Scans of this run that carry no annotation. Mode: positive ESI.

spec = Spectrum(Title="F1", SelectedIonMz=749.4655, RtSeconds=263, mass_to_charge=[125.097, 239.137, 349.148, 419.247, 549.299, 729.372, 745.411, 747.403, 747.455, 749.466], I=[72, 69, 67, 77, 78, 63, 104, 107, 72, 999])

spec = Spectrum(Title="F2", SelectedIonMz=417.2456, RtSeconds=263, mass_to_charge=[123.041, 163.042, 199.127, 202.105, 245.142, 399.237, 401.220, 415.219, 415.294, 417.250], I=[83, 85, 67, 97, 109, 131, 78, 95, 123, 999])

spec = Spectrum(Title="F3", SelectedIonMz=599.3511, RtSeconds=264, mass_to_charge=[125.100, 200.141, 231.179, 239.170, 277.217, 596.337, 596.850, 597.281, 597.344, 599.352], I=[182, 223, 176, 186, 278, 514, 371, 272, 501, 999])

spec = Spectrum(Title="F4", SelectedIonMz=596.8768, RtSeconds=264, mass_to_charge=[149.130, 199.132, 339.259, 379.216, 593.334, 594.318, 594.359, 595.265, 595.301, 595.350], I=[291, 346, 320, 466, 416, 874, 470, 391, 470, 999])

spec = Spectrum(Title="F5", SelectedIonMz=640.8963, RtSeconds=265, mass_to_charge=[89.059, 133.084, 239.167, 293.180, 609.338, 637.341, 637.386, 638.316, 638.359, 639.334], I=[373, 479, 326, 546, 320, 553, 612, 599, 433, 999])

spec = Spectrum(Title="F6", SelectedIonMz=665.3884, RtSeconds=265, mass_to_charge=[149.135, 155.109, 433.204, 586.349, 645.366, 662.395, 662.860, 662.911, 663.361, 665.390], I=[97, 65, 65, 74, 69, 235, 97, 85, 247, 999])

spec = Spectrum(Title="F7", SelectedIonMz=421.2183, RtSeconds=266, mass_to_charge=[112.089, 125.093, 152.113, 233.115, 239.105, 261.188, 285.163, 419.173, 419.240, 421.218], I=[40, 67, 47, 100, 66, 51, 42, 50, 561, 999])

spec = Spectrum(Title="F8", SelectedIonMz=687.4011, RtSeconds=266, mass_to_charge=[123.118, 137.058, 199.133, 215.123, 433.224, 684.374, 684.409, 684.886, 685.362, 687.402], I=[204, 204, 245, 219, 192, 445, 509, 411, 501, 999])

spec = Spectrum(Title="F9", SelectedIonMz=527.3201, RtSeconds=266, mass_to_charge=[121.063, 191.113, 325.176, 506.311, 507.289, 511.292, 524.293, 525.266, 525.319, 527.313], I=[101, 82, 80, 84, 111, 85, 108, 230, 212, 999])

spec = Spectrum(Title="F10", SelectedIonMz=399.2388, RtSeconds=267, mass_to_charge=[147.122, 211.137, 227.127, 270.086, 379.279, 381.215, 397.191, 397.215, 397.260, 399.235], I=[140, 334, 243, 123, 178, 109, 107, 194, 123, 999])

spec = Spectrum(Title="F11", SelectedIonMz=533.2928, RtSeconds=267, mass_to_charge=[133.086, 215.132, 227.130, 419.236, 477.282, 513.328, 530.318, 531.283, 531.357, 533.300], I=[196, 204, 276, 170, 181, 170, 184, 481, 325, 999])

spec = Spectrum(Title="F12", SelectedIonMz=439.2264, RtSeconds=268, mass_to_charge=[139.113, 215.132, 246.148, 294.119, 312.124, 436.275, 437.217, 437.253, 437.287, 439.232], I=[127, 117, 102, 213, 169, 165, 131, 277, 221, 999])
